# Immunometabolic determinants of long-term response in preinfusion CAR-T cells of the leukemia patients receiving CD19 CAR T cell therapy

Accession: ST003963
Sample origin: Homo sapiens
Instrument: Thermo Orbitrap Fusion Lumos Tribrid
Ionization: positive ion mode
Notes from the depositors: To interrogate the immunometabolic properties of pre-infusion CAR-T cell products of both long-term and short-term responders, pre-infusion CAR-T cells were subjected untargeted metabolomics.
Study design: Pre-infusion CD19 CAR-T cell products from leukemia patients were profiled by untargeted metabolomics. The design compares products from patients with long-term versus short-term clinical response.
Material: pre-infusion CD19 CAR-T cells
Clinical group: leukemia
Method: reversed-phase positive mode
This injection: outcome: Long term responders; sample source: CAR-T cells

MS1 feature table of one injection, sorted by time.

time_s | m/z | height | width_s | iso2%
674 | 284.162 | 2.0e5 | 5 | -
678 | 178.286 | 4.6e5 | 2 | -
678 | 112.050 | 4.8e5 | 2 | -
678 | 124.091 | 2.5e5 | 14 | -
678 | 174.090 | 1.8e5 | 20 | -
680 | 950.218 | 1.0e6 | 4 | -
680 | 178.284 | 6.2e5 | 2 | -
680 | 592.676 | 6.2e5 | 12 | -
680 | 850.251 | 5.7e5 | 34 | -
680 | 684.203 | 3.3e5 | 12 | 48
680 | 1060.785 | 2.8e5 | 8 | -
680 | 942.782 | 2.6e5 | 7 | -
680 | 862.667 | 2.4e5 | 9 | -
680 | 873.771 | 2.3e5 | 3 | -
680 | 854.407 | 2.1e5 | 4 | -
680 | 904.682 | 2.1e5 | 8 | -
685 | 681.474 | 2.4e5 | 4 | -
687 | 178.284 | 8.4e5 | 2 | -
687 | 162.085 | 1.9e5 | 13 | -
687 | 137.071 | 1.9e5 | 44 | -
687 | 217.120 | 1.6e6 | 2 | -
687 | 146.980 | 2.8e5 | 54 | -
689 | 758.222 | 6.5e5 | 13 | 59
689 | 401.342 | 1.4e6 | 3 | -
689 | 454.426 | 2.6e5 | 3 | -
690 | 190.109 | 1.5e6 | 3 | -
690 | 178.109 | 1.5e6 | 3 | -
690 | 177.114 | 1.2e6 | 4 | -
690 | 204.124 | 1.0e6 | 3 | -
690 | 169.108 | 9.2e5 | 4 | -
690 | 512.468 | 9.1e5 | 3 | -
690 | 231.136 | 7.4e5 | 3 | -
690 | 203.104 | 7.1e5 | 2 | -
690 | 123.067 | 7.1e5 | 2 | -
690 | 139.098 | 6.9e5 | 3 | -
690 | 125.107 | 6.5e5 | 2 | -
690 | 229.120 | 6.5e5 | 4 | -
690 | 128.082 | 6.2e5 | 2 | -
690 | 164.118 | 6.1e5 | 3 | -
690 | 154.097 | 6.0e5 | 4 | -
690 | 216.124 | 5.9e5 | 4 | -
690 | 179.129 | 5.7e5 | 3 | -
690 | 167.129 | 5.6e5 | 4 | -
690 | 243.135 | 5.5e5 | 4 | -
690 | 242.115 | 5.4e5 | 4 | -
690 | 191.129 | 5.3e5 | 5 | -
690 | 140.118 | 5.3e5 | 4 | -
690 | 256.131 | 5.2e5 | 2 | -
690 | 206.140 | 5.2e5 | 4 | -
690 | 170.092 | 5.1e5 | 4 | -
690 | 152.118 | 4.9e5 | 3 | -
690 | 164.093 | 4.7e5 | 3 | -
690 | 219.135 | 4.6e5 | 2 | -
690 | 133.076 | 4.5e5 | 2 | -
690 | 270.146 | 4.4e5 | 5 | -
690 | 218.140 | 4.4e5 | 4 | -
690 | 162.103 | 4.4e5 | 4 | -
690 | 241.120 | 4.2e5 | 4 | -
690 | 258.146 | 4.2e5 | 3 | -
690 | 123.092 | 4.1e5 | 4 | -
690 | 245.151 | 4.0e5 | 4 | -
690 | 114.102 | 3.9e5 | 4 | -
690 | 193.108 | 3.9e5 | 3 | -
690 | 215.104 | 3.9e5 | 4 | -
690 | 209.103 | 3.6e5 | 5 | -
690 | 208.119 | 3.4e5 | 3 | -
690 | 180.124 | 3.3e5 | 3 | -
690 | 257.151 | 3.2e5 | 7 | -
690 | 155.129 | 3.1e5 | 4 | -
690 | 255.135 | 3.1e5 | 4 | -
690 | 195.088 | 3.0e5 | 4 | -
690 | 268.131 | 2.9e5 | 6 | -
690 | 218.104 | 2.8e5 | 13 | -
690 | 284.162 | 2.6e5 | 5 | -
690 | 205.120 | 2.4e5 | 4 | -
690 | 194.140 | 2.4e5 | 6 | -
690 | 193.145 | 2.3e5 | 3 | -
690 | 181.145 | 2.2e5 | 3 | -
690 | 184.108 | 2.2e5 | 5 | -
690 | 207.124 | 2.1e5 | 4 | -
691 | 179.093 | 1.5e6 | 10 | -
691 | 175.098 | 1.4e6 | 4 | -
691 | 200.093 | 1.2e6 | 2 | -
691 | 125.071 | 9.2e5 | 48 | -
691 | 167.093 | 9.0e5 | 10 | -
691 | 120.056 | 6.4e5 | 5 | -
691 | 121.063 | 6.2e5 | 5 | -
691 | 173.082 | 5.6e5 | 4 | -
691 | 107.060 | 5.2e5 | 8 | -
691 | 147.067 | 4.8e5 | 2 | -
691 | 149.095 | 4.5e5 | 2 | -
691 | 162.090 | 4.5e5 | 2 | -
691 | 160.074 | 4.2e5 | 3 | -
691 | 159.066 | 4.2e5 | 3 | -
691 | 352.340 | 4.1e5 | 10 | -
691 | 125.084 | 4.0e5 | 7 | -
691 | 108.056 | 3.9e5 | 4 | -
691 | 176.106 | 3.8e5 | 3 | -
691 | 227.104 | 3.4e5 | 6 | -
691 | 177.077 | 3.0e5 | 3 | -
691 | 125.095 | 2.7e5 | 5 | -
691 | 133.063 | 2.6e5 | 3 | -
691 | 150.066 | 2.2e5 | 7 | -
691 | 178.134 | 2.0e5 | 28 | -
691 | 824.646 | 1.9e5 | 32 | -
691 | 207.088 | 1.8e5 | 9 | -
693 | 178.283 | 5.8e5 | 3 | -
693 | 861.664 | 4.0e5 | 28 | -
695 | 134.071 | 8.9e5 | 3 | -
695 | 152.082 | 5.5e5 | 3 | -
695 | 135.079 | 4.3e5 | 4 | -
695 | 147.067 | 4.2e5 | 3 | -
695 | 146.071 | 2.3e5 | 5 | -
695 | 201.113 | 2.0e5 | 14 | -
695 | 1194.816 | 5.8e5 | 4 | 36
695 | 951.221 | 2.8e5 | 27 | -
696 | 178.284 | 4.9e5 | 3 | -
696 | 355.070 | 6.9e5 | 5 | 16
696 | 371.101 | 4.3e5 | 5 | -
696 | 445.120 | 4.3e5 | 5 | 26
696 | 429.089 | 4.2e5 | 5 | -
697 | 839.649 | 2.9e5 | 34 | -
699 | 178.286 | 6.6e5 | 5 | -
699 | 258.146 | 1.8e5 | 14 | -
700 | 862.166 | 4.1e5 | 23 | -
701 | 217.120 | 1.1e6 | 2 | -
701 | 1059.781 | 3.2e5 | 27 | -
704 | 136.087 | 1.5e6 | 6 | -
704 | 115.050 | 3.5e5 | 51 | -
704 | 124.092 | 2.9e5 | 5 | -
704 | 867.789 | 2.4e5 | 17 | -
704 | 971.224 | 2.2e5 | 14 | -
704 | 840.153 | 2.5e5 | 23 | -
704 | 817.638 | 1.9e5 | 27 | -
705 | 973.234 | 2.4e5 | 24 | -
705 | 124.091 | 2.4e5 | 7 | -
705 | 907.195 | 2.4e5 | 12 | -
705 | 847.160 | 2.1e5 | 9 | -
705 | 964.719 | 1.9e5 | 9 | -
705 | 820.740 | 1.9e5 | 12 | -
705 | 993.237 | 1.8e5 | 15 | -
706 | 139.074 | 6.4e5 | 4 | -
706 | 1060.283 | 4.0e5 | 12 | -
706 | 1017.261 | 2.0e5 | 7 | -
707 | 565.567 | 1.0e6 | 14 | -
707 | 949.716 | 7.6e5 | 26 | -
707 | 928.205 | 7.5e5 | 24 | -
707 | 971.729 | 7.0e5 | 32 | -
707 | 906.192 | 6.7e5 | 25 | -
707 | 993.742 | 6.6e5 | 25 | -
707 | 124.052 | 5.7e5 | 45 | -
707 | 1037.768 | 4.1e5 | 17 | -
707 | 891.784 | 3.5e5 | 11 | -
707 | 927.198 | 2.9e5 | 8 | -
707 | 948.709 | 2.4e5 | 6 | -
707 | 1058.916 | 2.2e5 | 30 | -
707 | 905.185 | 2.0e5 | 16 | -
707 | 883.171 | 2.0e5 | 5 | -
707 | 217.120 | 1.5e6 | 2 | -
707 | 883.677 | 4.9e5 | 25 | -
708 | 1082.296 | 2.8e5 | 26 | -
708 | 883.816 | 2.5e5 | 12 | -
708 | 935.810 | 2.5e5 | 13 | -
708 | 890.780 | 4.0e5 | 25 | -
708 | 566.570 | 3.3e5 | 15 | -
708 | 970.864 | 3.2e5 | 18 | -
708 | 893.798 | 3.0e5 | 15 | -
708 | 780.388 | 3.0e5 | 29 | -
708 | 937.826 | 2.3e5 | 12 | -
708 | 918.811 | 2.3e5 | 13 | -
708 | 343.132 | 2.3e5 | 6 | -
708 | 309.279 | 2.2e5 | 29 | -
709 | 512.468 | 3.4e5 | 10 | -
709 | 897.751 | 3.0e5 | 9 | -
709 | 864.766 | 2.4e5 | 13 | -
710 | 927.703 | 7.4e5 | 25 | -
710 | 905.690 | 6.3e5 | 29 | -
710 | 1081.794 | 2.2e5 | 10 | -
710 | 904.761 | 2.0e5 | 12 | -
710 | 995.247 | 2.0e5 | 16 | -
710 | 881.801 | 6.0e5 | 15 | -
710 | 936.821 | 4.1e5 | 14 | -
710 | 699.596 | 3.2e5 | 15 | -
710 | 632.634 | 2.6e5 | 8 | -
710 | 921.825 | 2.4e5 | 14 | -
711 | 900.801 | 1.6e6 | 12 | -
711 | 537.536 | 1.4e6 | 10 | -
711 | 910.807 | 1.3e6 | 13 | 23
711 | 822.755 | 7.8e5 | 11 | -
711 | 865.785 | 7.5e5 | 21 | -
711 | 551.504 | 7.3e5 | 12 | -
711 | 846.755 | 6.9e5 | 13 | -
711 | 1015.755 | 6.2e5 | 23 | -
711 | 906.774 | 6.0e5 | 11 | -
711 | 892.796 | 5.8e5 | 12 | -
711 | 908.789 | 5.5e5 | 12 | -
711 | 593.514 | 5.2e5 | 5 | -
711 | 938.802 | 5.2e5 | 11 | -
711 | 1038.270 | 4.9e5 | 14 | -
711 | 932.793 | 4.4e5 | 17 | -
711 | 941.778 | 4.2e5 | 13 | -
711 | 617.514 | 4.1e5 | 11 | -
711 | 934.806 | 3.7e5 | 13 | -
711 | 794.686 | 3.1e5 | 6 | -
711 | 493.389 | 2.7e5 | 11 | -
711 | 1014.890 | 2.7e5 | 12 | -
711 | 971.868 | 2.7e5 | 10 | -
711 | 768.671 | 2.7e5 | 12 | -
711 | 884.787 | 2.6e5 | 14 | -
711 | 862.787 | 2.6e5 | 6 | -
711 | 943.757 | 2.5e5 | 11 | -
711 | 883.773 | 2.4e5 | 15 | -
711 | 926.836 | 2.4e5 | 15 | -
711 | 792.672 | 1.9e5 | 22 | -
711 | 905.761 | 1.8e5 | 15 | -
712 | 601.520 | 1.4e6 | 12 | -
712 | 575.504 | 1.4e6 | 14 | -
712 | 915.762 | 1.1e6 | 16 | -
712 | 619.530 | 7.7e5 | 11 | -
712 | 357.147 | 6.1e5 | 6 | -
712 | 872.771 | 5.3e5 | 13 | -
712 | 549.488 | 4.6e5 | 12 | -
712 | 857.759 | 3.8e5 | 10 | -
712 | 591.499 | 3.1e5 | 13 | -
712 | 898.784 | 2.7e5 | 12 | -
712 | 924.794 | 2.4e5 | 14 | -
712 | 660.630 | 2.0e5 | 14 | -
712 | 1149.072 | 2.0e5 | 15 | -
712 | 708.781 | 2.0e5 | 12 | -
712 | 507.404 | 1.9e5 | 10 | -
712 | 467.373 | 2.0e5 | 11 | -
713 | 855.743 | 2.6e5 | 20 | -
713 | 964.815 | 1.9e5 | 5 | -
713 | 853.726 | 2.5e5 | 13 | -
713 | 744.554 | 2.3e5 | 15 | -
714 | 766.538 | 1.4e6 | 10 | -
714 | 748.528 | 1.2e6 | 11 | 13
714 | 217.120 | 9.9e5 | 2 | -
714 | 192.124 | 7.6e5 | 2 | -
714 | 790.538 | 7.1e5 | 8 | -
714 | 740.523 | 6.3e5 | 11 | -
714 | 625.519 | 5.5e5 | 10 | -
714 | 770.509 | 4.9e5 | 11 | -
714 | 788.520 | 4.9e5 | 8 | -
714 | 764.523 | 4.7e5 | 7 | -
714 | 867.544 | 4.1e5 | 11 | -
714 | 747.573 | 3.5e5 | 14 | -
714 | 856.752 | 2.8e5 | 13 | -
714 | 923.838 | 2.8e5 | 11 | -
714 | 522.356 | 2.6e5 | 15 | -
714 | 800.616 | 2.5e5 | 6 | -
714 | 773.589 | 2.1e5 | 11 | -
714 | 1015.894 | 1.9e5 | 15 | -
715 | 107.967 | 5.7e5 | 13 | -
715 | 720.590 | 3.1e5 | 13 | -
715 | 917.771 | 2.5e5 | 9 | -
715 | 202.087 | 2.1e5 | 9 | -
715 | 729.525 | 2.0e5 | 11 | -
715 | 815.634 | 1.9e5 | 12 | -
715 | 879.742 | 5.6e5 | 16 | -
715 | 881.757 | 4.8e5 | 17 | -
715 | 837.618 | 2.7e5 | 12 | -
715 | 812.520 | 2.3e5 | 7 | -
716 | 243.942 | 8.8e5 | 6 | -
716 | 178.287 | 8.7e5 | 4 | -
716 | 774.544 | 4.3e5 | 8 | -
716 | 538.164 | 4.1e5 | 16 | -
716 | 704.579 | 3.2e5 | 13 | -
716 | 612.183 | 2.4e5 | 19 | -
716 | 718.539 | 2.4e5 | 13 | -
716 | 152.047 | 2.0e5 | 14 | -
716 | 794.611 | 2.0e5 | 9 | -
716 | 768.550 | 4.3e5 | 7 | -
717 | 756.552 | 1.1e6 | 13 | -
717 | 824.578 | 1.1e6 | 9 | -
717 | 774.601 | 1.0e6 | 12 | 32
717 | 814.688 | 9.6e5 | 12 | -
717 | 785.654 | 7.7e5 | 10 | -
717 | 787.669 | 7.4e5 | 10 | -
717 | 610.185 | 6.7e5 | 21 | -
717 | 832.583 | 6.4e5 | 9 | -
717 | 835.667 | 5.4e5 | 7 | -
717 | 907.529 | 4.3e5 | 6 | -
717 | 856.582 | 4.1e5 | 9 | -
717 | 771.649 | 3.2e5 | 12 | -
717 | 796.583 | 3.0e5 | 10 | -
717 | 725.510 | 3.0e5 | 8 | -
717 | 882.763 | 2.6e5 | 10 | -
717 | 721.557 | 2.5e5 | 11 | -
717 | 889.746 | 2.5e5 | 11 | -
717 | 929.741 | 2.5e5 | 15 | -
717 | 852.729 | 2.4e5 | 12 | -
717 | 930.605 | 2.3e5 | 8 | -
717 | 762.505 | 2.2e5 | 8 | -
717 | 828.553 | 2.1e5 | 11 | -
717 | 928.685 | 2.1e5 | 3 | -
717 | 852.610 | 2.1e5 | 14 | -
717 | 311.929 | 2.1e5 | 5 | -
717 | 792.553 | 2.1e5 | 11 | -
717 | 773.625 | 1.9e5 | 11 | -
717 | 778.620 | 1.9e5 | 7 | -
717 | 723.542 | 1.9e5 | 8 | -
717 | 812.615 | 1.3e6 | 13 | -
717 | 754.536 | 1.3e6 | 12 | -
717 | 887.563 | 1.3e6 | 6 | 26
717 | 611.625 | 1.1e6 | 8 | -
717 | 178.284 | 1.0e6 | 4 | -
717 | 536.166 | 9.5e5 | 22 | -
717 | 216.923 | 8.6e5 | 6 | -
717 | 807.572 | 7.8e5 | 12 | -
717 | 746.570 | 7.0e5 | 13 | -
717 | 801.685 | 6.7e5 | 12 | -
717 | 640.651 | 6.1e5 | 8 | -
717 | 753.589 | 5.7e5 | 9 | -
717 | 837.681 | 5.6e5 | 6 | -
717 | 848.578 | 5.5e5 | 6 | -
717 | 922.642 | 4.2e5 | 6 | -
717 | 728.521 | 4.1e5 | 9 | -
717 | 371.163 | 4.1e5 | 4 | -
717 | 184.073 | 3.7e5 | 18 | -
717 | 804.552 | 3.3e5 | 11 | -
717 | 772.585 | 3.2e5 | 13 | -
717 | 218.920 | 3.0e5 | 6 | -
717 | 796.525 | 2.9e5 | 7 | -
717 | 643.678 | 2.9e5 | 6 | -
717 | 880.695 | 2.8e5 | 6 | -
717 | 379.917 | 2.5e5 | 6 | -
717 | 894.701 | 2.4e5 | 6 | -
717 | 928.591 | 2.3e5 | 6 | -
717 | 599.504 | 2.3e5 | 11 | -
717 | 747.492 | 2.2e5 | 6 | -
717 | 771.513 | 2.2e5 | 10 | -
717 | 932.713 | 2.2e5 | 3 | -
717 | 754.570 | 2.2e5 | 5 | -
717 | 807.635 | 2.2e5 | 8 | -
717 | 341.305 | 2.2e5 | 9 | -
717 | 775.547 | 2.1e5 | 7 | -
717 | 809.650 | 2.1e5 | 6 | -
717 | 822.525 | 1.9e5 | 5 | -
717 | 942.782 | 1.8e5 | 19 | -
718 | 931.528 | 1.2e6 | 5 | -
718 | 895.711 | 1.1e6 | 6 | -
718 | 902.675 | 9.6e5 | 5 | -
718 | 900.660 | 9.3e5 | 6 | -
718 | 885.547 | 8.8e5 | 7 | -
718 | 827.599 | 6.6e5 | 14 | -
718 | 653.550 | 5.5e5 | 6 | 27
718 | 814.630 | 5.2e5 | 14 | -
718 | 859.530 | 5.2e5 | 6 | -
718 | 732.585 | 4.5e5 | 6 | -
718 | 930.696 | 4.3e5 | 6 | -
718 | 924.657 | 3.9e5 | 6 | -
718 | 447.904 | 3.5e5 | 6 | -
718 | 935.559 | 3.4e5 | 6 | -
718 | 833.651 | 3.1e5 | 7 | -
718 | 848.538 | 3.1e5 | 8 | -
718 | 878.680 | 3.0e5 | 5 | -
718 | 684.203 | 2.9e5 | 16 | -
718 | 610.622 | 2.7e5 | 13 | -
718 | 881.513 | 2.7e5 | 4 | -
718 | 1067.503 | 2.5e5 | 3 | -
718 | 768.589 | 2.4e5 | 11 | -
718 | 830.567 | 2.3e5 | 11 | -
718 | 725.557 | 2.1e5 | 9 | -
718 | 876.570 | 2.0e5 | 6 | -
718 | 955.528 | 1.9e5 | 5 | -
718 | 931.739 | 1.8e5 | 5 | -
719 | 904.591 | 1.7e6 | 6 | -
719 | 642.666 | 1.1e6 | 7 | -
719 | 651.535 | 9.5e5 | 6 | -
719 | 613.640 | 9.5e5 | 6 | -
719 | 128.118 | 9.5e5 | 4 | -
719 | 850.554 | 7.9e5 | 6 | 27
719 | 644.681 | 6.9e5 | 6 | -
719 | 822.630 | 5.7e5 | 5 | -
719 | 999.516 | 4.7e5 | 4 | -
719 | 631.565 | 4.5e5 | 6 | -
719 | 641.662 | 3.3e5 | 6 | -
719 | 799.545 | 3.3e5 | 5 | -
719 | 899.656 | 3.1e5 | 6 | -
719 | 611.185 | 3.0e5 | 18 | -
719 | 812.542 | 2.6e5 | 6 | -
719 | 871.713 | 2.5e5 | 4 | -
719 | 883.530 | 2.4e5 | 6 | -
719 | 850.714 | 2.4e5 | 6 | -
719 | 921.729 | 2.3e5 | 4 | -
719 | 615.535 | 2.2e5 | 4 | -
719 | 918.542 | 2.0e5 | 6 | -
719 | 952.681 | 2.0e5 | 3 | -
719 | 854.574 | 2.0e5 | 5 | -
719 | 824.647 | 1.9e5 | 5 | -
719 | 866.590 | 1.8e5 | 4 | -
719 | 800.647 | 1.4e6 | 8 | -
719 | 242.926 | 1.2e6 | 4 | -
719 | 130.159 | 1.1e6 | 4 | -
719 | 897.726 | 1.1e6 | 5 | 22
719 | 294.939 | 1.1e6 | 4 | -
719 | 566.889 | 9.5e5 | 3 | -
719 | 727.632 | 9.3e5 | 7 | -
719 | 446.888 | 7.1e5 | 3 | -
